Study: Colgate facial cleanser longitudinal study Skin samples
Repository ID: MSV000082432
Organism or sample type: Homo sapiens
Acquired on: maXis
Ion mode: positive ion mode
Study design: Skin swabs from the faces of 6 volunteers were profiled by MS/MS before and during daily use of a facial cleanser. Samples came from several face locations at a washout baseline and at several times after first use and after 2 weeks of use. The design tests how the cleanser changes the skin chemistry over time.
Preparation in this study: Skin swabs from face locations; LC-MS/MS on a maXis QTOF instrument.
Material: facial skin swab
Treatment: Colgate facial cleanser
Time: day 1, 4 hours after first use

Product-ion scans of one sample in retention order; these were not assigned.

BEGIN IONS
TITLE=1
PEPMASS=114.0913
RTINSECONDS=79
114.0910 100
END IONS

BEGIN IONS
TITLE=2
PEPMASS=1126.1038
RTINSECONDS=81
205.0971 100
188.0709 37
922.0018 19
206.1007 14
189.0746 7
789.9825 4
923.0209 4
677.9781 4
END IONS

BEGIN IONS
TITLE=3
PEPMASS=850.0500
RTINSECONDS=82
808.0043 100
850.0464 36
809.0131 31
563.9722 15
675.9753 11
248.9122 10
523.9613 9
809.9907 9
543.9606 8
451.9585 8
431.9529 8
388.9834 7
439.9940 7
635.9644 6
216.9542 5
227.9301 5
173.9920 5
319.9164 5
END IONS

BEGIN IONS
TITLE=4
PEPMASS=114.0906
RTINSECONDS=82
114.0905 100
113.0623 21
114.0579 20
END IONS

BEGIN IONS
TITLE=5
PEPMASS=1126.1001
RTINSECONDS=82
205.0971 100
188.0704 41
922.0092 37
206.0966 12
922.9860 8
159.0918 6
789.9688 4
683.0140 3
END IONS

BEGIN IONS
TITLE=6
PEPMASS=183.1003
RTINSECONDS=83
183.0990 100
159.9686 10
167.1068 8
165.0991 7
123.0855 6
170.0611 6
132.9734 5
75.0416 5
97.0655 5
133.0882 4
147.0840 4
159.0028 4
177.9714 4
141.9574 3
122.0577 3
131.9729 1
119.0873 1
END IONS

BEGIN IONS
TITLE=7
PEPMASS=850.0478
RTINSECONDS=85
808.0004 100
850.0489 31
809.0032 19
675.9888 19
655.9760 9
543.9732 8
810.0042 7
676.9824 6
339.9443 6
140.0653 5
319.9367 5
214.0500 5
309.1573 4
451.9502 4
177.0880 4
531.0076 4
340.9363 4
139.0387 4
END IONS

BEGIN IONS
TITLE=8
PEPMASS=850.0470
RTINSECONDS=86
808.0028 100
850.0488 25
809.0158 13
675.9729 13
236.9634 9
563.9649 7
369.1143 6
655.9923 6
319.9280 5
328.9744 5
247.0024 5
411.9401 4
554.0104 3
452.9341 3
250.9022 3
543.9631 3
810.0365 3
END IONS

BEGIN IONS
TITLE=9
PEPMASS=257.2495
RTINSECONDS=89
257.2474 100
239.1426 42
101.0582 33
139.1131 29
238.2189 29
240.1551 27
240.2125 25
177.1640 24
216.9703 24
220.2190 21
191.1678 21
133.1025 20
203.1493 20
217.1173 18
242.2741 4
END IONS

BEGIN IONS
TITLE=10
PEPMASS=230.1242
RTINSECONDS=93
183.1134 100
184.1208 24
117.0860 15
107.0830 15
169.0816 14
118.0852 14
212.0913 13
134.0908 13
157.9921 13
175.1160 13
195.0560 11
197.1185 11
115.9774 10
116.0741 10
211.1030 10
211.1596 9
215.1216 9
195.1387 9
END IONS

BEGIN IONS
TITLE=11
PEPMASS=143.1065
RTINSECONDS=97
143.1080 100
125.0922 31
97.1017 21
118.9477 16
107.0863 15
END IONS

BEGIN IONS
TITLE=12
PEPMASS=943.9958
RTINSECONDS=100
943.9990 100
155.0398 16
888.2086 13
294.9967 12
197.0824 11
510.7847 11
497.8546 11
590.0969 10
373.7719 9
497.0179 9
415.1006 9
481.1090 8
369.1214 8
815.9335 6
773.8458 6
784.4069 5
822.3028 4
397.1151 3
END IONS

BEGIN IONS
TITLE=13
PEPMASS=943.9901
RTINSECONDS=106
595.0432 100
423.0904 87
253.0583 85
186.0865 82
439.8652 70
371.1189 69
605.1104 66
359.1034 64
563.0398 60
596.0821 60
732.1208 58
420.4080 54
665.3082 54
393.0694 52
384.9543 49
402.0928 45
235.0682 43
622.1895 37
END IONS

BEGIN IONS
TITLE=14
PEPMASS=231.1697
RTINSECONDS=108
81.0316 100
113.9715 91
170.0847 90
177.0967 74
214.0749 73
229.2092 69
181.1213 57
202.0497 50
197.1607 29
185.2388 16
END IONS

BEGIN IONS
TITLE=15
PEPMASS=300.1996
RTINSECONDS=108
283.1724 100
177.1125 47
298.2441 24
284.1822 22
178.1156 17
298.1547 15
239.2395 13
141.1614 11
259.2635 10
263.2402 9
244.0283 9
239.1446 8
300.1972 7
END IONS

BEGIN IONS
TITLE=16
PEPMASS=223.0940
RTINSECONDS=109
223.0909 100
133.0831 18
121.0644 15
181.9266 14
149.0918 13
207.0984 12
106.0676 4
END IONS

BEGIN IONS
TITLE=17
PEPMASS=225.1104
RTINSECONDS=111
156.0755 100
85.1004 92
166.9086 87
165.0126 79
189.1208 64
161.0918 59
95.1207 53
143.0719 50
207.1383 34
158.0714 24
END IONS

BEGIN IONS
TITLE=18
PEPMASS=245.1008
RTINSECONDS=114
245.0998 100
132.0279 46
211.1289 35
211.1750 29
191.1041 23
209.1498 22
229.1454 21
183.1091 15
227.0988 15
228.1193 13
126.0427 13
198.1160 13
200.1304 10
101.0676 8
163.0827 6
222.9551 4
END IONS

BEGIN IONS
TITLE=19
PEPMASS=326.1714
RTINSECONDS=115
326.1708 100
280.1691 40
285.2812 14
103.0426 13
253.1557 13
212.0356 12
275.1248 12
218.0714 11
307.1310 10
317.1950 10
87.0792 9
101.0607 9
282.1792 9
267.1587 8
156.0744 8
177.1149 8
265.1649 8
309.1258 8
END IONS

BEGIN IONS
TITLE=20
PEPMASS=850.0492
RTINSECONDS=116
808.0007 100
850.0519 30
809.0056 15
675.9766 13
563.9697 9
501.1533 7
299.9300 6
471.9581 4
317.9420 4
329.9731 4
810.0302 4
304.0580 3
243.9477 3
316.1092 3
643.3606 3
END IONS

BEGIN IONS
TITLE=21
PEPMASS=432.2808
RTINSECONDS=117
415.2550 100
432.2823 68
416.2541 32
177.1093 25
223.0873 20
160.1028 17
233.0742 15
222.1415 15
282.0463 14
181.0521 13
327.1928 13
279.0777 12
417.2845 12
231.0776 11
343.2164 11
187.0890 11
270.0462 11
252.9710 10
END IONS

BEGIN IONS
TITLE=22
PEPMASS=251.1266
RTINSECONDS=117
251.1304 100
234.0812 17
155.1067 14
152.0635 13
137.1337 13
225.9951 10
191.0650 10
109.1002 9
187.1131 8
175.1279 6
157.0925 5
232.8344 3
END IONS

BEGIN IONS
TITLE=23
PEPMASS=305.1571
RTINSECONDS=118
305.1616 100
137.0614 27
259.1271 6
138.0634 6
86.0999 5
116.0708 5
263.2450 5
244.1095 5
151.1043 5
147.0428 4
156.0596 4
183.0992 4
127.0399 4
303.1442 3
217.1075 3
289.2650 3
303.1817 3
251.1284 3
END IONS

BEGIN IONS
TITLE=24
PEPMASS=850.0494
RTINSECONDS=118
807.9972 100
850.0439 49
675.9767 13
809.0103 11
583.9706 9
432.9596 8
221.1205 6
678.0244 6
635.9634 5
431.9489 5
655.9645 5
810.0050 5
518.1169 5
297.0269 5
307.0414 5
240.1032 5
328.9783 5
298.1354 4
END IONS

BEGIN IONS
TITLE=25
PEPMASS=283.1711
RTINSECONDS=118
239.1453 100
139.1098 47
214.0613 42
267.1671 41
199.1665 40
223.0967 39
225.0887 39
221.1414 39
281.1753 39
267.0332 37
137.0997 36
253.1770 36
195.1254 35
219.1382 33
101.0580 33
253.0775 33
169.1897 32
209.1737 32
END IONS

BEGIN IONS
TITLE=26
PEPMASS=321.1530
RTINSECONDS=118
321.1541 100
319.1321 90
303.1388 46
262.1326 17
237.1441 16
133.1026 15
238.1239 13
95.0869 12
215.0857 12
281.1039 11
205.0676 11
261.0742 10
281.0142 10
179.0285 9
223.1030 9
220.7950 7
303.0165 7
308.0252 6
END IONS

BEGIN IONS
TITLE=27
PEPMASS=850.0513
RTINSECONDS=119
808.0038 100
850.0526 36
675.9813 23
808.9998 15
543.9691 13
655.9759 13
254.9744 11
299.9251 9
523.9588 8
635.9852 8
246.1325 7
695.9990 6
359.9629 6
431.9388 6
233.0658 5
693.9889 5
331.0638 5
429.9416 5
END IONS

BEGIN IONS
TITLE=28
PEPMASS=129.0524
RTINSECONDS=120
129.0542 100
110.0576 65
END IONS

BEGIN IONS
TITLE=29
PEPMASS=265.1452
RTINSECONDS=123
185.0780 100
230.1296 95
166.0888 92
203.1148 87
175.1442 83
116.0702 72
175.1081 66
107.0722 62
204.1472 60
248.1289 59
201.1239 57
151.0416 56
175.0605 53
159.0762 51
219.1510 51
160.0894 45
247.1297 43
249.1400 42
END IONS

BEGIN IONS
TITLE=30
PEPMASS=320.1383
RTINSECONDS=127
320.1403 100
261.1308 52
262.1321 12
263.1368 7
163.0330 6
137.0609 6
250.1627 6
127.0794 6
118.0894 5
303.1460 5
303.1753 5
167.0288 5
301.2794 5
279.2298 5
189.0748 5
231.1355 5
249.0469 5
210.0816 5
END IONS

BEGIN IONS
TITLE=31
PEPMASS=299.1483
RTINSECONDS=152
245.1153 100
191.1068 99
149.0580 87
297.1646 82
299.1445 78
173.0946 70
203.1074 69
257.2509 49
203.0720 42
239.0877 39
263.1202 32
187.0742 27
233.1343 26
192.1147 25
175.0753 24
246.1198 23
279.1326 23
207.0904 23
END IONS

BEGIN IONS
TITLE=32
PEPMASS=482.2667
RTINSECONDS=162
181.0484 100
482.2667 74
480.2180 22
167.0686 17
325.0835 17
343.1052 16
157.0997 15
222.1037 14
297.1747 13
303.1097 13
97.0298 13
271.1022 12
303.1561 12
304.1110 11
354.1450 11
463.2409 11
151.1000 11
182.0476 11
END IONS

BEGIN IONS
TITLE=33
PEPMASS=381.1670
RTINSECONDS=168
381.1710 100
363.1530 47
363.1897 28
345.1418 18
181.0473 17
344.1501 15
167.0662 14
346.1455 11
107.0881 9
180.0757 9
379.2284 9
173.0667 9
364.1487 8
139.0476 8
135.0806 8
233.1101 8
207.0653 8
249.1137 8
END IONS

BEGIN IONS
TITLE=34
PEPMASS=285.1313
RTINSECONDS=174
285.1315 100
267.1596 20
97.0625 7
270.1505 5
283.1525 5
251.1248 5
269.1345 5
211.0956 5
138.1024 5
207.1010 5
131.0495 5
215.1428 4
251.1645 4
125.0578 4
267.1248 4
168.0607 4
170.1039 4
250.1190 4
END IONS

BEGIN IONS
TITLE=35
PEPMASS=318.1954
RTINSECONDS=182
283.1521 100
167.0360 59
245.1409 49
177.1119 40
301.1603 37
281.0137 33
89.0629 32
209.0155 32
237.0269 29
205.1966 27
165.0209 27
283.1862 27
227.1680 26
130.0420 25
149.1372 24
201.0962 23
193.0875 23
99.0438 22
END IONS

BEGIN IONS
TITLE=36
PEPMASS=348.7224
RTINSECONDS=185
177.1105 100
133.0854 94
89.0598 78
340.2159 34
134.0901 32
175.0936 26
221.1360 25
283.1767 21
243.1537 20
295.1900 18
199.1274 16
327.2013 16
340.7143 15
313.2015 14
315.1714 14
133.0266 13
195.1239 13
205.1195 13
END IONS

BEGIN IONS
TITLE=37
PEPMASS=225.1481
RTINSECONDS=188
207.1356 100
209.1538 33
191.1418 30
119.0809 24
208.1409 23
99.0818 21
127.1089 21
191.1839 18
97.1025 17
95.0854 16
149.0987 16
113.0587 15
178.1205 14
202.9997 14
99.0411 11
END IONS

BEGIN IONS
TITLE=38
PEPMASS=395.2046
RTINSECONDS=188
395.2086 100
133.0863 40
103.0758 26
177.1176 17
89.0577 15
341.2411 14
393.2241 13
183.0992 12
297.1245 12
377.2252 11
168.1111 10
104.0709 10
283.1869 9
239.1535 9
131.0661 9
393.1949 9
265.1586 9
295.2186 9
END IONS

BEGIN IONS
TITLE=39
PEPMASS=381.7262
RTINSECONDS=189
133.0838 100
177.1143 99
89.0601 61
380.2126 32
134.0894 32
273.1203 25
277.0950 24
188.0974 22
179.1129 21
221.1174 21
347.1703 20
101.0575 20
203.1121 19
311.1882 19
185.1189 17
189.0429 17
379.2021 17
164.1068 17
END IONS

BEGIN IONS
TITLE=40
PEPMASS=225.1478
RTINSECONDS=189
225.1453 100
207.1379 63
209.1138 31
149.0900 25
162.0370 21
137.0947 21
161.0934 20
105.0730 20
201.1318 19
107.0880 17
185.1211 17
167.1180 17
131.0679 15
121.0662 14
139.0747 14
186.9572 14
208.1123 13
109.0468 11
END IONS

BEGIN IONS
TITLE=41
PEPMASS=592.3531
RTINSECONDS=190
592.3549 100
307.1516 68
303.0895 65
289.0770 41
325.1893 34
293.1401 31
189.0630 28
181.0571 28
206.0513 27
575.3232 27
283.0467 26
139.0509 25
167.0752 25
159.0854 24
333.1728 23
441.1088 23
151.0422 23
337.1593 22
END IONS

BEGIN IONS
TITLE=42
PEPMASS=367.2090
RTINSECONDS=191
367.2061 100
365.1927 22
365.1371 20
181.1218 9
347.1735 8
109.0704 7
349.1962 7
249.1105 6
125.0904 6
351.2108 6
299.0580 6
177.1078 5
329.1026 5
184.0678 5
278.1450 5
195.1298 5
207.0968 5
209.1282 5
END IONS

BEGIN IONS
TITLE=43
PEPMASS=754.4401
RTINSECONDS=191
754.4387 100
97.0606 33
191.0923 32
177.1099 31
455.2365 24
103.0346 24
151.0811 21
117.0930 20
221.1174 20
255.1738 20
211.1487 19
415.0876 19
207.1174 19
147.0687 19
265.1028 18
366.0689 18
201.1225 18
288.2247 18
END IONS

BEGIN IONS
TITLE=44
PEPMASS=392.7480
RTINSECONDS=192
133.0854 100
177.1100 62
89.0610 54
221.1438 19
239.1474 19
391.2078 17
167.0683 14
155.1009 12
384.2295 11
181.0503 10
195.1284 10
283.1714 10
193.1652 9
179.0708 9
243.1383 9
262.1650 8
175.0960 8
164.1052 8
END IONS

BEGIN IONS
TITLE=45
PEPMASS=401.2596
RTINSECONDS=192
133.0865 100
177.1118 49
367.2061 25
395.2251 24
89.0595 24
243.1557 22
221.1326 21
195.1205 18
399.1953 17
283.1857 15
163.0977 14
178.1132 14
353.2184 14
103.0418 13
265.1622 13
384.7499 13
175.0318 12
243.1234 12
END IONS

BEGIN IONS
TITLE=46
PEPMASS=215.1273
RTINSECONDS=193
215.1297 100
198.1514 9
181.1188 9
171.0981 7
183.0548 6
143.1013 1
END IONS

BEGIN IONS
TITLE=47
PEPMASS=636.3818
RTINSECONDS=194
279.1234 100
292.1729 78
131.0902 59
619.3696 56
323.1837 55
109.0617 48
280.1326 46
166.0914 45
234.0739 45
243.0989 44
321.2199 44
116.0687 43
359.2162 43
323.1441 41
209.0830 40
182.0504 38
198.0847 37
258.1124 36
END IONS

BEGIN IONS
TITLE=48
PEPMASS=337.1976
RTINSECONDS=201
335.1841 100
337.1945 84
251.1244 48
176.0695 43
141.0933 42
173.0891 32
153.0956 29
109.0672 28
130.0617 28
335.1438 28
145.0607 28
274.0826 27
177.0808 27
257.1201 26
179.1082 25
183.1173 25
221.0844 24
233.1699 24
END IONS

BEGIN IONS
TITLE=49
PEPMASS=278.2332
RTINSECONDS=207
278.2308 100
186.1866 16
221.1136 11
173.0458 11
206.1745 11
230.2125 10
153.0871 10
151.1144 9
251.1042 9
157.0501 9
249.1088 8
192.9338 8
195.0745 8
243.1625 8
237.0990 8
161.0992 7
233.0781 7
149.0221 7
END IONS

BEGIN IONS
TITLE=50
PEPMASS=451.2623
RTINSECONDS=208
451.2676 100
449.2547 28
449.2158 20
83.0511 20
251.1341 18
433.2088 13
147.1190 13
199.1256 13
202.1020 12
265.1538 12
355.2132 11
208.0477 10
307.2009 10
243.0581 10
195.1332 10
189.1332 9
405.1924 9
157.0775 9
END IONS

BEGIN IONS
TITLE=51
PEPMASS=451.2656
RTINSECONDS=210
451.2678 100
449.2412 51
241.0705 21
116.0787 21
112.0834 20
249.1514 20
227.0893 19
309.1603 18
133.0872 18
213.1099 18
227.1232 18
371.2277 17
241.1015 17
245.1577 17
219.1306 16
147.0391 16
251.0127 16
104.1039 15
END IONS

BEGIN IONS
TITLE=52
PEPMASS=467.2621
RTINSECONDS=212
467.2614 100
465.2540 50
449.2486 22
193.1142 17
133.0862 17
465.2085 16
216.1835 14
94.0732 14
195.0982 14
173.1104 13
266.1774 13
232.1366 13
169.0771 12
303.1634 12
93.0663 12
335.1779 12
89.0576 12
189.1662 11
END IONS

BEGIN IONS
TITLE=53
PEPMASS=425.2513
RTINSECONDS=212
425.2571 100
423.2321 67
167.1042 44
235.1318 42
378.2395 37
391.2044 35
391.2515 35
206.1575 34
127.1119 34
423.2691 34
351.1219 33
226.0504 31
225.1051 31
409.2160 30
210.0893 29
301.1353 28
209.1157 28
203.0820 27
END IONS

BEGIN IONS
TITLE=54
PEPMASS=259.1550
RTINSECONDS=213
259.1570 100
149.0574 8
97.0664 8
127.0761 8
225.1425 8
177.0569 8
202.0936 8
257.2432 7
158.0957 7
203.1341 7
199.0968 6
241.0934 6
149.0980 6
135.0839 5
242.1354 5
97.1020 5
241.1619 4
233.2153 4
END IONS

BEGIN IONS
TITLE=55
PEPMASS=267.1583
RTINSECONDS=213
267.1571 100
250.1555 15
231.1429 14
249.1101 11
159.1007 9
99.0409 9
221.1561 9
233.1599 9
163.1112 8
120.0826 8
249.1851 8
224.2300 8
83.0120 8
189.1218 7
183.1009 7
222.0834 7
95.0789 6
138.0571 6
END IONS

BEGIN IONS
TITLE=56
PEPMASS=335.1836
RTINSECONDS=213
335.1803 100
137.0583 18
215.1261 15
97.0676 14
298.2083 13
270.1492 12
317.2172 12
228.1512 12
333.1599 12
127.0782 11
196.0536 11
134.1055 10
209.1125 10
125.0947 10
333.1917 10
179.1006 10
203.1035 10
216.1877 9
END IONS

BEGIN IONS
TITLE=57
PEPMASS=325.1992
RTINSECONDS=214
325.2012 100
323.1834 32
153.0948 25
179.0839 20
181.0535 19
307.1668 19
197.1103 17
243.1796 16
155.0762 15
209.1244 15
133.1046 15
225.1490 15
171.0458 14
135.0808 13
173.0562 13
107.0476 13
165.0915 13
105.0683 12
END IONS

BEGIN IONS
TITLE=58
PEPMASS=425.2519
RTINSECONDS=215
425.2502 100
423.2332 73
217.1580 40
407.2025 28
369.2150 19
163.1105 18
391.2517 18
244.2105 17
391.2135 17
273.1905 17
89.0672 16
293.2126 16
121.1030 15
226.1557 15
341.1424 15
267.1599 14
407.2570 14
253.1334 14
END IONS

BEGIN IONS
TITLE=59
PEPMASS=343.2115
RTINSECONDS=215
181.0505 100
325.1943 23
309.1684 23
137.0950 22
248.0914 22
143.0708 21
155.1033 21
309.1989 21
79.0519 20
209.1250 18
133.0558 18
343.2067 18
254.1422 17
290.1987 17
178.0864 16
291.1949 16
171.1061 16
226.1366 16
END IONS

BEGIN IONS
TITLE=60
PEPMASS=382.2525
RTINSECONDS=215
215.1272 100
347.2050 59
179.0676 44
365.2162 42
183.1014 30
311.1649 27
123.0420 26
149.1015 26
343.0400 24
366.2611 23
265.1325 20
181.0851 20
255.1028 20
363.2251 18
179.1038 18
249.1417 18
95.0467 17
155.0345 16
END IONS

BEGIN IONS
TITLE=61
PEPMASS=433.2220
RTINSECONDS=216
307.1749 100
308.1808 92
131.0455 80
349.1781 70
278.1518 61
177.1154 50
209.0474 48
379.2062 48
255.1384 48
265.1018 48
251.1217 47
337.2352 46
101.0546 46
256.1456 46
245.1404 44
375.2199 44
109.1033 43
361.1665 43
END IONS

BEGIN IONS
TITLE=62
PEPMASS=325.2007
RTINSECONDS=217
309.2028 100
105.0691 75
233.1557 65
115.0377 62
121.1001 59
195.1405 53
269.1465 52
229.1838 48
209.1531 46
99.0426 45
289.1831 44
104.0755 43
171.1003 43
127.0707 42
151.0703 42
323.1743 42
183.0957 41
93.0714 40
END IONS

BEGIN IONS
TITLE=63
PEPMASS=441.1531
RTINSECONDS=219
441.1565 100
89.0611 31
133.0859 31
103.0402 22
177.1112 19
245.1395 17
439.2377 14
139.0382 13
242.1080 11
425.2620 11
439.2716 11
95.0897 11
166.0905 10
151.1107 10
201.1267 10
139.1174 10
241.1199 10
181.1104 9
END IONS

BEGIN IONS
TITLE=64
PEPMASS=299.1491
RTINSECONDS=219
299.1448 100
107.0503 16
257.2441 14
281.1546 14
109.0686 9
297.1465 7
282.1651 7
263.1224 7
95.0485 6
157.0698 6
239.2347 6
163.0714 6
121.0866 5
176.1053 5
230.0732 5
95.0815 4
280.1777 4
251.0958 4
END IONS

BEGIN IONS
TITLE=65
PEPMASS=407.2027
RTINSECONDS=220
407.2048 100
251.1222 28
293.1370 13
184.0771 10
349.1603 9
189.0900 8
233.1126 8
151.0742 7
405.2206 7
110.9775 7
194.0511 7
135.0775 7
291.1587 6
181.1285 6
175.1162 6
182.0903 6
202.1314 6
235.0972 6
END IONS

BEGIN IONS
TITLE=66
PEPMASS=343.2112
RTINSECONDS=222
163.0751 100
181.0482 73
289.1756 54
325.2094 54
327.2182 54
309.2130 42
182.0542 41
341.1447 39
104.0705 35
193.0887 35
324.1927 32
207.1400 31
221.1165 30
243.0718 28
127.0733 28
141.0882 27
107.0840 27
111.0804 26
END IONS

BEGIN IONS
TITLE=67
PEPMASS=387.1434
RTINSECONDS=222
369.1297 100
167.0705 97
225.0955 61
351.1176 60
352.1287 54
277.0826 53
191.0693 47
319.0923 42
218.0732 41
278.0790 41
337.1115 38
305.0732 38
320.1111 38
385.2308 37
358.1440 36
249.0848 35
175.0834 35
235.0740 35
END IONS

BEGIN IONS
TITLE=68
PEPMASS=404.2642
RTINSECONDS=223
404.2628 100
367.2083 54
368.1313 44
369.1866 39
251.1286 39
229.1434 35
293.1479 32
371.2230 29
120.0458 28
220.1362 27
245.1644 27
247.1273 27
300.0992 27
385.2693 27
233.0731 26
205.0976 26
216.1336 25
219.1402 25
END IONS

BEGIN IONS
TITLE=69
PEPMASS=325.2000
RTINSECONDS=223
325.1954 100
97.1004 50
127.1036 44
323.1987 44
307.1898 39
221.1622 39
182.1201 34
139.1151 33
179.1045 33
233.1475 33
123.0802 32
125.0955 30
289.2371 30
104.0733 30
123.1169 27
114.0275 26
305.2124 26
278.2132 26
END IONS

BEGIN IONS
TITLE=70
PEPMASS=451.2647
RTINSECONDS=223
451.2680 100
449.2482 23
227.1290 13
215.1283 8
435.2565 8
431.2294 8
133.0874 7
103.0415 7
131.0706 7
239.1528 7
260.1181 7
135.0858 7
177.1085 6
251.1270 6
102.0562 6
238.1582 6
249.1241 6
396.3013 6
END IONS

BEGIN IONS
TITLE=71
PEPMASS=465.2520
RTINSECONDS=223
465.2553 100
177.1102 85
133.0845 64
89.0625 56
139.0521 38
463.2465 33
245.1387 32
351.1717 26
227.1263 25
449.2512 24
447.2393 23
175.0960 23
353.2249 22
131.0722 21
137.0587 21
431.2330 21
251.1246 20
103.0399 20
END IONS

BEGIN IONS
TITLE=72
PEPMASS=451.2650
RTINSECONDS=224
451.2706 100
449.2415 31
245.1441 20
251.1286 17
449.2794 17
431.2311 16
189.0863 15
291.1652 12
435.2593 12
279.1590 12
189.1151 12
235.0752 10
133.0843 10
129.0563 10
165.0973 9
309.1093 9
335.1910 9
177.1126 9
END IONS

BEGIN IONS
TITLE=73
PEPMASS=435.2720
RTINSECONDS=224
435.2748 100
433.2535 28
417.2314 26
181.0520 20
265.1075 18
237.1123 18
251.1340 18
295.2232 17
395.1155 17
221.0898 17
229.1576 15
401.2136 14
167.0714 14
415.2394 14
266.1357 14
416.2459 13
206.0517 12
323.1931 12
END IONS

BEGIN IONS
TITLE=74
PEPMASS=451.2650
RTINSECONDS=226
451.2625 100
449.2578 16
237.1149 15
161.0933 14
377.2244 13
449.2122 13
173.1235 12
396.2453 11
153.0549 10
327.1162 10
433.2525 10
267.1779 9
196.1367 9
290.1198 9
293.1830 9
363.1175 9
271.1013 8
154.0943 8
END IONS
